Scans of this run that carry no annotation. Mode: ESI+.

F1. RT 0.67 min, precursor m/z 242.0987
110.0711; 105 | 135.0616; 60 | 137.0816; 90 | 138.0637; 185 | 152.1432; 84 | 163.0632; 54 | 181.0717; 1000 | 182.0721; 75 | 197.1642; 56 | 219.0143; 162 | 225.1569; 55 | 237.0291; 175

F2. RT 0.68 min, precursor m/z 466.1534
138.0629; 71 | 181.0713; 1000 | 182.0731; 107 | 219.0199; 43 | 225.0370; 42 | 255.0413; 63 | 273.0491; 206 | 283.0829; 64 | 292.0870; 63 | 399.0789; 46 | 403.1058; 293 | 404.1087; 49 | 417.0960; 310 | 418.0941; 43 | 421.1152; 107 | 466.1546; 188

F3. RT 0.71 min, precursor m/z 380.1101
138.0639; 149 | 181.0711; 1000 | 182.0732; 92 | 203.0527; 719 | 221.0639; 155 | 237.0296; 179 | 255.0392; 233 | 273.0497; 426 | 274.0530; 45

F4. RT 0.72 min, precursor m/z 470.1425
138.0660; 85 | 181.0714; 1000 | 182.0733; 97 | 237.0288; 74 | 255.0393; 128 | 273.0503; 252 | 399.0827; 112 | 403.1044; 151 | 405.0991; 118 | 417.0930; 352 | 418.0994; 63 | 421.1158; 43 | 423.1111; 75

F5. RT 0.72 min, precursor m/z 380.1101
138.0648; 193 | 181.0705; 1000 | 182.0752; 84 | 203.0525; 749 | 219.0176; 94 | 221.0627; 139 | 237.0287; 184 | 255.0405; 289 | 273.0488; 434

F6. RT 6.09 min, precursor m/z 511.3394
184.0734; 56 | 261.0299; 39 | 467.3494; 119 | 468.3506; 80 | 511.3399; 1000

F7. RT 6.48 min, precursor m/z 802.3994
122.0591; 75 | 140.0715; 85 | 152.0705; 180 | 153.0688; 40 | 188.0911; 112 | 206.1027; 82 | 220.0370; 54 | 294.0773; 73 | 337.2726; 970 | 338.2769; 153 | 350.1456; 46 | 368.1604; 42 | 478.2843; 52 | 538.2934; 256 | 539.2970; 54 | 556.3046; 1000 | 557.3075; 294 | 558.3132; 74 | 568.3034; 52 | 586.3188; 151 | 604.3312; 82 | 766.3748; 73 | 802.4009; 73

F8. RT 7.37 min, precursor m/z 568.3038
98.9842; 40 | 106.0631; 40 | 135.0665; 37 | 136.0749; 291 | 146.0963; 42 | 173.0181; 57 | 174.0931; 61 | 335.2570; 77 | 368.2951; 76 | 396.2926; 174 | 397.2921; 48 | 414.2968; 86 | 415.3092; 35 | 470.3289; 258 | 471.3279; 57 | 472.3301; 33 | 488.3383; 513 | 489.3422; 179 | 511.2857; 59 | 540.3162; 36 | 550.2942; 417 | 551.2969; 189 | 568.3035; 1000

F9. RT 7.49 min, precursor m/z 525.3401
104.1041; 31 | 173.0200; 24 | 184.0737; 118 | 185.0763; 28 | 341.3084; 53 | 522.3580; 33 | 523.3529; 39 | 525.3408; 1000

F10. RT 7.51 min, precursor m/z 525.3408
124.9956; 39 | 184.0719; 696 | 185.0745; 30 | 525.3413; 1000

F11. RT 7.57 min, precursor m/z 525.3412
124.9973; 44 | 184.0726; 890 | 525.3398; 1000

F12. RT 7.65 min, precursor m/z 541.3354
81.0708; 47 | 104.1071; 218 | 136.0751; 43 | 146.9827; 108 | 184.0730; 62 | 306.0707; 69 | 313.2751; 190 | 341.3080; 146 | 487.2801; 509 | 541.3351; 1000

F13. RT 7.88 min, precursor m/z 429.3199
81.0703; 55 | 311.2958; 108 | 337.2065; 50 | 337.2727; 64 | 355.2111; 166 | 373.2262; 144 | 429.3180; 1000

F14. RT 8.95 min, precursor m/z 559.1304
223.0613; 64 | 224.0656; 42 | 225.0426; 47 | 226.0411; 31 | 227.0405; 36 | 285.0062; 32 | 286.0071; 34 | 287.0043; 47 | 299.0685; 33 | 300.0698; 22 | 301.0600; 99 | 355.0673; 24 | 356.0709; 36 | 357.0685; 118 | 358.0675; 25 | 559.1308; 1000

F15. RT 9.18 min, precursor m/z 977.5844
977.5819; 1000

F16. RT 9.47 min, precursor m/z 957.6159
109.0991; 42 | 261.2172; 64 | 263.2343; 49 | 279.2322; 329 | 280.2383; 63 | 335.2581; 78 | 337.2719; 1000 | 338.2761; 160 | 339.2768; 49 | 353.2697; 540 | 354.2731; 146 | 387.2587; 40 | 615.4958; 395 | 616.4979; 186 | 617.5073; 71 | 633.5027; 62 | 741.5297; 41 | 777.5574; 77 | 778.5591; 44 | 953.5786; 205 | 953.6750; 50 | 954.5850; 269 | 954.6600; 83 | 955.5953; 198 | 955.6724; 63

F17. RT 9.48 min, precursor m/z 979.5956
306.2815; 30 | 337.2768; 36 | 575.5025; 29 | 699.3636; 40 | 979.5968; 1000

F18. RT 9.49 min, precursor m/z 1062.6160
152.0701; 60 | 220.0356; 171 | 430.1116; 51 | 466.1316; 78 | 597.4884; 1000 | 598.4911; 442 | 599.4933; 94 | 816.5186; 160 | 817.5238; 83 | 1026.5925; 52 | 1062.6233; 85

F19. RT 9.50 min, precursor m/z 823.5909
184.0735; 15 | 423.3074; 248 | 424.3111; 66 | 525.3404; 145 | 526.3427; 46 | 597.4111; 11 | 598.4164; 11 | 823.5925; 1000

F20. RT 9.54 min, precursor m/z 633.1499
167.0558; 25 | 223.0629; 99 | 224.0613; 30 | 225.0575; 52 | 226.0594; 24 | 227.0391; 56 | 267.0074; 25 | 267.9953; 21 | 281.0511; 26 | 285.0092; 88 | 286.0094; 50 | 287.0071; 65 | 288.0033; 20 | 299.0594; 87 | 300.0623; 54 | 301.0599; 75 | 302.0631; 21 | 355.0667; 83 | 356.0687; 69 | 357.0691; 227 | 358.0665; 65 | 359.0522; 22 | 360.0265; 44 | 361.0237; 53 | 365.1063; 21 | 372.1035; 23 | 373.0964; 58 | 493.4211; 20 | 633.1510; 1000

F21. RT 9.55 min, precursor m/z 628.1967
73.0460; 103 | 91.0560; 44 | 149.0439; 61 | 223.0619; 515 | 224.0648; 184 | 225.0420; 248 | 226.0423; 63 | 266.9990; 52 | 281.0475; 116 | 285.0103; 277 | 286.0080; 98 | 287.0097; 41 | 297.0820; 70 | 299.0610; 627 | 300.0603; 130 | 301.0597; 77 | 303.0174; 51 | 341.0171; 44 | 355.0709; 1000 | 356.0715; 310 | 357.0683; 167 | 358.0658; 91 | 359.0294; 172 | 360.0244; 80 | 361.0184; 46 | 371.0688; 45 | 371.1041; 195 | 372.0993; 94 | 373.0786; 57 | 429.0877; 81 | 430.0885; 76

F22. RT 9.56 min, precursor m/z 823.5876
184.0721; 65 | 313.2789; 10 | 338.2791; 12 | 339.2892; 11 | 423.3053; 15 | 424.3134; 12 | 525.3425; 115 | 526.3467; 43 | 760.4822; 10 | 823.5923; 1000

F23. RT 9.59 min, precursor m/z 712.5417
260.2382; 193 | 263.2387; 60 | 306.2794; 42 | 573.4849; 46 | 575.5051; 1000 | 576.5049; 267

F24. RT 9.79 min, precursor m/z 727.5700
81.0715; 48 | 123.1164; 41 | 131.0690; 157 | 147.1173; 54 | 161.1299; 47 | 163.1462; 68 | 167.0877; 61 | 179.1770; 81 | 184.0757; 86 | 245.2287; 211 | 263.2366; 374 | 264.2379; 117 | 337.2723; 1000 | 338.2741; 153 | 339.2839; 69 | 411.3083; 650 | 412.3144; 196 | 589.4821; 49

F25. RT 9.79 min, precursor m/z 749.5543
184.0724; 23 | 313.2776; 22 | 451.3007; 209 | 452.3090; 74 | 453.3102; 16 | 749.5555; 1000

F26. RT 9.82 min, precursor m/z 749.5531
184.0715; 25 | 313.2745; 14 | 337.2766; 13 | 451.3041; 301 | 452.3066; 84 | 453.3110; 24 | 749.5536; 1000

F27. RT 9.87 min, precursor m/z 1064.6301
152.0697; 46 | 220.0366; 155 | 466.1333; 65 | 599.5037; 1000 | 600.5078; 412 | 601.5119; 79 | 818.5356; 168 | 819.5391; 88 | 1064.6285; 61

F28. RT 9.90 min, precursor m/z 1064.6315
152.0698; 49 | 220.0357; 138 | 250.0464; 48 | 466.1316; 82 | 599.5037; 1000 | 600.5081; 429 | 601.5090; 88 | 818.5358; 162 | 819.5372; 95 | 1064.6307; 70

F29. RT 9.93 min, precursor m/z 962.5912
681.3491; 62 | 682.3464; 25 | 683.3628; 70 | 684.3684; 19 | 736.5466; 20 | 737.5228; 11 | 799.5314; 19 | 800.5463; 11 | 962.5914; 1000

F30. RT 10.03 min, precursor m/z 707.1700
149.0453; 25 | 167.0550; 29 | 184.0729; 37 | 223.0630; 115 | 224.0627; 35 | 225.0538; 32 | 227.0400; 13 | 281.0496; 22 | 282.0470; 12 | 283.0510; 26 | 285.0088; 37 | 286.0052; 26 | 287.0031; 27 | 297.0830; 22 | 299.0622; 99 | 300.0635; 50 | 301.0609; 59 | 341.0167; 19 | 342.0211; 16 | 343.0158; 22 | 355.0714; 105 | 356.0712; 92 | 357.0689; 134 | 358.0655; 49 | 359.0304; 36 | 360.0221; 25 | 361.0265; 78 | 362.0305; 13 | 371.1052; 22 | 372.0975; 21 | 373.1019; 44 | 374.1038; 14 | 430.0907; 15 | 431.0880; 34 | 447.1209; 14 | 707.1692; 1000

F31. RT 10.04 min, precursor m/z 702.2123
91.0566; 43 | 149.0441; 105 | 167.0532; 45 | 184.0730; 100 | 223.0624; 479 | 224.0637; 55 | 225.0433; 178 | 281.0507; 109 | 285.0085; 290 | 286.0089; 65 | 287.0081; 56 | 297.0815; 65 | 299.0619; 411 | 300.0609; 163 | 301.0602; 72 | 341.0176; 94 | 355.0695; 1000 | 356.0693; 368 | 357.0677; 228 | 358.0697; 56 | 359.0286; 409 | 360.0292; 142 | 361.0276; 72 | 371.1011; 249 | 372.1022; 97 | 373.0968; 52 | 429.0876; 207 | 430.0915; 113 | 431.0878; 58 | 445.1111; 45 | 603.5374; 41

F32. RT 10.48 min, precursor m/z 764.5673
149.0799; 20 | 184.0724; 64 | 337.2790; 32 | 761.5031; 22 | 764.5656; 1000

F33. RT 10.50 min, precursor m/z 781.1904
167.0536; 37 | 184.0724; 275 | 223.0631; 92 | 224.0622; 36 | 225.0441; 71 | 227.0370; 22 | 281.0533; 25 | 283.0519; 24 | 285.0091; 53 | 286.0085; 32 | 287.0068; 43 | 297.0847; 25 | 298.0845; 50 | 299.0602; 100 | 300.0631; 92 | 301.0623; 65 | 337.2741; 26 | 342.0223; 23 | 355.0716; 195 | 356.0706; 144 | 357.0689; 151 | 358.0651; 57 | 359.0273; 78 | 360.0295; 65 | 361.0281; 76 | 362.0274; 24 | 371.0980; 45 | 372.1053; 38 | 373.1000; 58 | 374.0833; 21 | 429.0890; 27 | 430.0890; 46 | 431.0819; 37 | 447.1210; 26 | 617.4851; 22 | 781.1895; 1000

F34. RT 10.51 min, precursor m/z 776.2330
149.0439; 62 | 167.0546; 84 | 184.0730; 98 | 223.0628; 318 | 224.0646; 68 | 225.0443; 90 | 266.9981; 66 | 281.0483; 102 | 285.0084; 202 | 286.0120; 53 | 297.0847; 155 | 298.0794; 43 | 299.0615; 469 | 300.0626; 122 | 301.0594; 58 | 341.0142; 93 | 355.0690; 1000 | 356.0699; 289 | 357.0683; 271 | 358.0664; 52 | 359.0274; 373 | 360.0295; 132 | 361.0272; 133 | 371.0996; 350 | 372.1020; 133 | 373.0903; 95 | 415.0301; 44 | 416.0399; 53 | 429.0890; 217 | 430.0892; 114 | 431.0860; 51 | 445.1172; 96 | 503.1078; 58

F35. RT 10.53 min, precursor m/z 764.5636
184.0710; 62 | 337.2731; 23 | 761.5370; 20 | 762.5482; 26 | 764.5654; 1000

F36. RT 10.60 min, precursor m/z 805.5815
525.3403; 206 | 526.3430; 63 | 527.3590; 14 | 802.5491; 14 | 805.5810; 1000

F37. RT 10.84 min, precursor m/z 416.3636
123.0792; 55 | 150.0667; 221 | 151.0748; 1000 | 152.0792; 115 | 177.0908; 94 | 191.1041; 182 | 416.3667; 277

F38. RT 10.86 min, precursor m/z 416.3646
123.0778; 56 | 150.0676; 190 | 151.0748; 1000 | 152.0792; 177 | 177.0852; 72 | 191.1041; 161 | 205.1204; 62 | 416.3647; 232

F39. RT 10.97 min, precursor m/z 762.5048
120.9650; 497 | 138.9745; 45 | 145.9953; 64 | 164.0069; 1000 | 182.0174; 97 | 263.2407; 84 | 439.2188; 134 | 599.5044; 502 | 600.5063; 222 | 601.5102; 72 | 621.4855; 806 | 622.4886; 461 | 623.4977; 99 | 639.5011; 52 | 719.4645; 481 | 720.4679; 203 | 721.4694; 44 | 762.5086; 915

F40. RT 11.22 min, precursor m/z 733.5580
120.9668; 32 | 164.0081; 101 | 451.3033; 469 | 452.3027; 113 | 453.3134; 47 | 595.4702; 74 | 693.4511; 73 | 731.5829; 35 | 733.5594; 1000

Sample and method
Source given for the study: food metagenome
MS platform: maXis
Preparation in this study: Ethanol extraction of food; C18 reversed-phase UHPLC, Bruker maXis Impact QTOF, positive polarity LC-MS/MS.
Method: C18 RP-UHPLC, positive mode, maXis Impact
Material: Kit_Kat
Extract: ethanol
Project: GFOP - Food - Plate23 candy complex
